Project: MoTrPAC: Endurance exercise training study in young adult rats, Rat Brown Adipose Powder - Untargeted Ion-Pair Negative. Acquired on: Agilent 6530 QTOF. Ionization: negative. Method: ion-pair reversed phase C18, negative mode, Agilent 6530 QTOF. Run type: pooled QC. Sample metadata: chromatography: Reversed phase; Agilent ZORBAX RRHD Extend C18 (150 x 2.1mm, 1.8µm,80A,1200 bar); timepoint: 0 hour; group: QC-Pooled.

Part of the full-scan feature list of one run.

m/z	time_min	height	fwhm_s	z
580.986	7.11	3.5e3	9	1
522.969	7.11	3.2e3	4	-
434.951	7.11	3.1e3	14	-
219.979	7.11	3.0e3	12	-
540.973	7.11	3.0e3	7	-
469.030	7.11	2.6e3	8	-
545.015	7.11	2.4e3	16	-
368.154	7.11	2.4e3	13	-
302.038	7.11	2.4e3	4	-
335.009	7.11	2.2e3	12	-
340.995	7.13	9.2e3	11	-
398.982	7.13	6.9e3	12	-
305.024	7.13	5.7e3	11	-
556.969	7.13	3.0e3	12	-
223.021	7.13	2.8e3	9	-
243.029	7.13	2.5e3	8	-
782.061	7.16	7.4e3	11	-
204.975	7.16	6.9e3	5	-
993.128	7.16	6.4e3	4	-
125.018	7.16	6.0e3	5	-
722.060	7.16	4.4e3	9	-
856.100	7.16	2.9e3	9	-
730.090	7.16	2.4e3	9	-
804.046	7.16	2.3e3	8	-
796.074	7.16	2.2e3	8	-
698.078	7.18	8.9e3	9	1
774.097	7.18	8.9e3	7	1
576.030	7.18	7.7e3	10	-
248.965	7.18	7.3e3	6	-
673.094	7.18	4.1e3	9	-
563.038	7.18	3.9e3	11	-
408.012	7.18	3.0e3	6	-
220.972	7.18	2.7e3	6	-
943.623	7.18	2.1e3	7	-
319.044	7.19	7.2e3	12	1
820.091	7.19	4.2e3	9	1
559.027	7.19	4.0e3	8	-
951.607	7.19	2.7e3	6	-
778.041	7.19	2.3e3	9	1
1012.630	7.21	8.7e3	8	2
831.117	7.21	4.5e3	8	-
655.995	7.21	3.3e3	9	-
965.606	7.21	2.2e3	6	-
859.137	7.23	7.0e3	5	1
982.152	7.23	6.2e3	8	1
954.614	7.23	5.3e3	9	2
963.153	7.23	4.4e3	8	-
603.049	7.23	4.4e3	11	-
962.597	7.23	2.6e3	9	-
673.594	7.23	2.4e3	7	-
960.592	7.23	2.4e3	7	2
718.023	7.23	2.3e3	9	1
577.034	7.23	2.2e3	10	-
1015.640	7.24	7.1e3	9	2
638.024	7.24	6.4e3	9	1
922.131	7.24	5.3e3	10	1
700.076	7.24	4.2e3	11	1
802.030	7.24	3.9e3	9	-
746.110	7.24	3.7e3	9	-
578.027	7.24	3.6e3	9	-
681.075	7.24	3.3e3	7	-
1023.621	7.24	3.3e3	8	2
1064.626	7.24	2.9e3	8	2
620.052	7.24	2.5e3	7	-
787.116	7.24	2.5e3	9	-
944.117	7.24	2.5e3	11	-
952.114	7.24	2.2e3	7	-
300.043	7.26	7.3e3	4	-
726.041	7.26	5.6e3	5	-
721.051	7.26	3.0e3	3	-
800.026	7.26	2.3e3	9	-
281.006	7.26	2.3e3	5	-
278.032	7.26	2.3e3	5	-
902.093	7.26	2.2e3	8	-
783.064	7.26	2.2e3	9	-
766.085	7.26	2.2e3	8	-
1105.107	7.31	3.2e3	5	1
1029.118	7.31	3.1e3	6	-
1023.100	7.31	2.8e3	5	-
319.955	7.31	2.3e3	16	-
1127.090	7.31	2.1e3	6	-
480.034	7.33	3.8e3	8	-
494.058	7.33	2.3e3	8	-
385.040	7.34	7.7e3	6	-
667.079	7.34	6.9e3	4	1
502.015	7.34	5.5e3	9	-
429.006	7.34	4.4e3	11	-
511.009	7.34	3.9e3	5	-
968.148	7.34	3.6e3	5	-
990.129	7.34	2.7e3	6	-
222.953	7.34	2.6e3	10	-
343.997	7.34	2.6e3	9	-
1023.166	7.34	2.3e3	8	-
492.001	7.34	2.2e3	8	-
752.058	7.34	2.2e3	6	-
421.971	7.36	8.6e3	9	-
344.026	7.36	7.8e3	8	-
420.017	7.36	7.4e3	8	-
508.032	7.36	4.9e3	7	1
582.076	7.36	4.5e3	7	1
437.985	7.36	2.8e3	7	-
720.103	7.36	2.6e3	6	-
407.090	7.36	2.4e3	5	-
523.997	7.36	2.2e3	10	-
426.029	7.38	7.5e3	10	1
343.969	7.38	3.2e3	15	-
385.110	7.38	2.7e3	6	-
483.967	7.38	2.6e3	31	-
442.004	7.38	2.3e3	7	-
422.038	7.38	2.3e3	6	-
438.990	7.38	2.3e3	18	-
401.955	7.38	2.1e3	16	-
380.004	7.38	2.1e3	10	-
400.982	7.39	3.9e3	33	-
676.119	7.39	3.6e3	5	-
132.924	7.41	9.0e3	28	-
440.086	7.41	8.1e3	5	1
580.986	7.41	3.7e3	29	-
556.971	7.41	2.7e3	13	-
562.986	7.41	2.6e3	12	-
524.975	7.41	2.2e3	11	-
387.027	7.43	7.5e3	8	-
404.087	7.43	7.2e3	5	-
516.956	7.43	4.4e3	28	1
358.950	7.43	4.4e3	30	-
434.951	7.43	3.6e3	10	-
318.977	7.43	3.3e3	10	-
622.976	7.43	2.5e3	26	-
340.996	7.44	1.0e4	33	1
398.982	7.44	8.8e3	34	-
498.984	7.44	7.1e3	32	-
316.980	7.44	7.0e3	29	-
480.986	7.44	6.4e3	9	-
722.100	7.44	5.2e3	10	1
100.934	7.44	4.8e3	32	-
482.992	7.44	2.9e3	8	-
334.979	7.44	2.9e3	30	-
604.975	7.44	2.3e3	10	-
662.992	7.44	2.2e3	10	-
394.963	7.44	2.1e3	36	-
416.982	7.46	4.8e3	27	-
117.930	7.46	2.6e3	26	-
561.101	7.46	2.2e3	11	-
210.045	7.48	5.2e3	6	-
472.146	7.48	2.2e3	10	-
335.103	7.49	4.3e3	6	-
331.072	7.49	2.9e3	6	-
262.050	7.49	2.7e3	4	-
392.966	7.51	3.9e3	27	-
282.959	7.51	3.4e3	25	-
382.947	7.51	3.0e3	8	-
103.041	7.51	2.6e3	22	-
302.988	7.51	2.6e3	11	-
552.063	7.51	2.3e3	10	-
493.961	7.51	2.2e3	15	-
408.985	7.53	7.3e3	9	-
332.998	7.53	6.1e3	9	-
78.960	7.53	5.6e3	10	-
328.937	7.53	3.9e3	7	-
654.993	7.53	3.2e3	11	-
565.991	7.53	2.2e3	7	-
211.002	7.53	2.2e3	7	-
242.966	7.53	2.1e3	15	-
709.128	7.54	1.1e4	5	-
415.001	7.54	8.8e3	8	1
490.987	7.54	8.8e3	10	-
497.003	7.54	7.1e3	8	1
393.018	7.54	6.4e3	8	-
572.989	7.54	5.8e3	10	1
276.942	7.54	5.5e3	21	-
236.949	7.54	4.7e3	8	-
502.996	7.54	4.4e3	6	-
355.042	7.54	4.1e3	6	-
350.110	7.54	3.7e3	6	-
326.984	7.54	3.2e3	11	-
395.993	7.54	3.2e3	11	-
466.183	7.54	3.2e3	7	-
368.930	7.54	3.1e3	8	-
430.970	7.54	2.8e3	7	-
318.975	7.54	2.8e3	19	-
600.969	7.54	2.8e3	6	-
330.954	7.54	2.6e3	8	-
343.033	7.54	2.5e3	22	-
382.986	7.54	2.3e3	17	-
448.938	7.54	2.1e3	7	-
115.921	7.56	4.2e3	25	-
254.966	7.56	4.0e3	10	-
456.995	7.56	3.7e3	35	-
579.002	7.56	3.6e3	8	-
348.971	7.56	3.1e3	8	-
429.119	7.56	2.8e3	5	-
499.983	7.56	2.6e3	19	-
417.977	7.56	2.3e3	8	-
320.092	7.56	2.2e3	6	-
200.956	7.56	2.1e3	21	-
489.041	7.56	2.1e3	10	-
99.927	7.58	3.6e3	24	-
131.945	7.58	3.1e3	25	-
882.160	7.58	3.0e3	7	1
218.008	7.59	3.3e3	21	-
511.021	7.59	2.8e3	16	-
556.979	7.59	2.5e3	9	-
743.109	7.59	2.5e3	11	-
476.964	7.59	2.2e3	20	-
372.171	7.63	4.2e3	23	1
258.992	7.63	2.7e3	6	-
176.989	7.64	4.2e3	13	-
507.976	7.64	3.3e3	19	-
299.160	7.64	2.9e3	26	-
540.974	7.64	2.7e3	28	-
424.002	7.64	2.6e3	12	-
457.148	7.64	2.5e3	13	-
480.986	7.66	7.5e3	11	-
143.992	7.68	7.8e3	21	-
296.185	7.68	5.7e3	21	-
454.174	7.68	4.3e3	15	1
556.971	7.68	2.8e3	13	-
387.026	7.69	7.4e3	19	-
306.050	7.69	6.1e3	7	-
587.005	7.69	4.5e3	15	1
474.970	7.69	4.1e3	29	-
469.029	7.69	3.9e3	28	-
598.959	7.69	3.8e3	17	-
434.952	7.69	3.6e3	15	-
545.015	7.69	3.0e3	29	-
382.015	7.69	2.6e3	16	-
604.975	7.69	2.5e3	12	-
425.033	7.69	2.2e3	15	-
505.001	7.71	1.0e4	16	1
463.013	7.71	9.5e3	28	-
407.018	7.71	5.0e3	7	-
440.967	7.71	4.1e3	34	-
482.992	7.71	3.7e3	14	-
347.012	7.71	3.3e3	27	-
223.020	7.71	3.1e3	30	-
822.139	7.71	2.7e3	4	-
702.094	7.71	2.6e3	5	-
540.967	7.71	2.5e3	9	-
464.989	7.71	2.5e3	6	-
564.995	7.71	2.4e3	8	-
520.989	7.71	2.3e3	14	-
524.981	7.71	2.1e3	8	-
305.025	7.73	9.2e3	14	-
335.104	7.73	5.2e3	6	-
390.144	7.73	4.0e3	23	-
522.969	7.73	3.8e3	34	1
119.948	7.73	3.6e3	8	-
388.011	7.73	3.4e3	11	-
731.109	7.73	3.0e3	8	1
215.922	7.73	2.7e3	15	-
511.228	7.73	2.7e3	6	-
394.028	7.73	2.5e3	13	-
546.992	7.73	2.2e3	28	-
604.968	7.73	2.2e3	9	-
518.955	7.73	2.1e3	10	-
536.176	7.73	2.1e3	22	-
366.027	7.74	7.4e3	15	-
357.085	7.74	3.2e3	5	-
409.994	7.74	3.0e3	8	-
378.188	7.74	2.5e3	15	-
562.986	7.74	2.5e3	6	-
511.020	7.74	2.4e3	5	-
372.047	7.76	5.5e3	14	-
438.992	7.76	5.0e3	12	-
363.008	7.76	4.6e3	8	-
425.975	7.76	4.0e3	35	-
445.008	7.76	3.0e3	12	-
465.988	7.76	2.8e3	15	-
417.010	7.76	2.7e3	10	-
476.962	7.76	2.2e3	16	-
341.023	7.78	6.6e3	14	-
344.000	7.78	5.2e3	8	-
319.022	7.78	4.8e3	5	-
400.979	7.78	3.5e3	8	-
316.047	7.78	2.4e3	4	-
237.952	7.79	2.8e3	38	-
401.960	7.79	2.2e3	17	-
219.978	7.81	7.1e3	18	-
383.984	7.81	3.8e3	20	-
222.953	7.81	3.3e3	11	-
301.981	7.81	3.0e3	20	-
225.927	7.83	2.4e3	7	-
82.955	7.84	3.2e3	5	-
188.018	7.86	3.0e3	7	-
261.029	7.86	2.4e3	25	-
427.014	7.88	1.1e4	7	1
471.040	7.88	4.2e3	6	-
690.062	7.88	3.6e3	7	-
524.982	7.88	3.5e3	8	-
509.017	7.88	3.4e3	8	1
103.041	7.88	3.3e3	5	-
442.985	7.88	3.1e3	8	-
388.082	7.88	2.7e3	6	-
929.075	7.88	2.3e3	6	-
465.023	7.88	2.2e3	5	-
545.990	7.88	2.2e3	4	-
423.971	7.89	1.0e4	7	1
583.058	7.89	8.9e3	8	1
429.989	7.89	8.9e3	8	1
486.968	7.89	7.6e3	7	1
1009.050	7.89	7.2e3	7	1
503.000	7.89	6.9e3	7	1
762.119	7.89	6.0e3	6	1
441.946	7.89	5.1e3	6	-
280.023	7.89	4.5e3	7	-
481.018	7.89	4.4e3	7	1
553.048	7.89	4.2e3	7	-
302.005	7.89	4.0e3	5	-
685.018	7.89	4.0e3	7	1
1031.032	7.89	3.8e3	6	1
1086.153	7.89	3.3e3	5	1
767.023	7.89	3.2e3	7	-
528.019	7.89	3.0e3	6	-
696.083	7.89	2.9e3	8	-
508.951	7.89	2.8e3	7	-
745.034	7.89	2.7e3	7	-
789.004	7.89	2.6e3	7	-
1116.008	7.89	2.5e3	6	1
706.994	7.89	2.4e3	7	-
1012.058	7.89	2.4e3	7	-
504.940	7.89	2.3e3	7	-
748.007	7.91	6.9e3	7	1
438.970	7.91	6.1e3	6	-
691.032	7.91	5.0e3	5	-
78.960	7.91	4.4e3	7	-
1094.023	7.91	4.4e3	6	1
505.976	7.91	4.1e3	7	-
1100.041	7.91	4.0e3	7	1
211.002	7.91	3.9e3	7	-
769.989	7.91	3.9e3	6	1
495.042	7.91	2.7e3	6	-
768.974	7.91	2.3e3	7	-
1166.097	7.91	2.3e3	4	2
520.975	7.91	2.2e3	7	-
523.950	7.91	2.2e3	7	-
492.984	7.93	8.6e3	7	1
832.985	7.93	3.3e3	7	-
839.006	7.93	3.2e3	7	1
527.961	7.93	2.3e3	9	-
721.129	7.93	2.2e3	4	-
511.992	7.93	2.2e3	7	-
1019.051	7.99	5.9e3	4	1
1041.031	7.99	3.4e3	4	1
141.007	7.99	3.2e3	6	-
708.019	7.99	3.1e3	6	-
78.954	7.99	2.5e3	6	-
1034.060	8.01	5.0e3	6	1
219.962	8.01	3.4e3	6	-
1056.041	8.01	3.2e3	6	-
516.959	8.01	3.0e3	7	-
510.943	8.01	2.2e3	6	-
368.996	8.03	9.3e3	6	-
1065.041	8.03	9.2e3	6	1
1102.031	8.03	8.9e3	5	1
446.934	8.03	7.9e3	6	-
444.981	8.03	4.8e3	6	-
801.992	8.03	4.0e3	6	-
447.949	8.03	3.9e3	6	-
1087.022	8.03	3.9e3	6	-
459.987	8.03	3.8e3	7	-
59.010	8.03	3.3e3	6	-
234.960	8.03	2.9e3	6	-
754.008	8.03	2.5e3	5	-
817.953	8.03	2.3e3	6	-
1069.062	8.03	2.3e3	5	-
1051.070	8.03	2.2e3	5	-
1088.089	8.04	1.1e4	5	1
384.006	8.04	9.4e3	6	1
1117.041	8.04	7.9e3	5	1
816.999	8.04	7.2e3	6	1
1110.070	8.04	6.0e3	5	-
810.982	8.04	5.3e3	5	1
979.948	8.04	5.2e3	6	-
407.015	8.04	5.0e3	6	-
461.945	8.04	4.1e3	6	-
1111.049	8.04	3.2e3	4	-
795.974	8.04	2.9e3	6	-
1076.563	8.04	2.8e3	5	2
1065.574	8.04	2.5e3	4	-
902.556	8.04	2.3e3	4	2
214.167	8.06	4.9e3	6	-
462.961	8.06	4.1e3	4	-
832.964	8.06	2.7e3	6	-
453.967	8.06	2.5e3	6	-
525.952	8.06	2.4e3	6	-
217.003	8.11	7.1e3	24	-
532.005	8.11	3.0e3	6	-
461.975	8.11	2.6e3	4	-
324.032	8.11	2.3e3	9	-
301.982	8.11	2.2e3	24	-
383.984	8.16	2.3e3	23	1
141.017	8.23	3.1e3	24	-
306.051	8.23	2.3e3	7	-
243.900	8.23	2.2e3	22	-
381.010	8.26	3.1e3	24	-
463.012	8.28	2.2e3	14	-
143.992	8.29	3.5e3	24	-
356.103	8.33	1.0e4	5	1
296.082	8.33	7.8e3	5	1
359.079	8.33	4.4e3	5	1
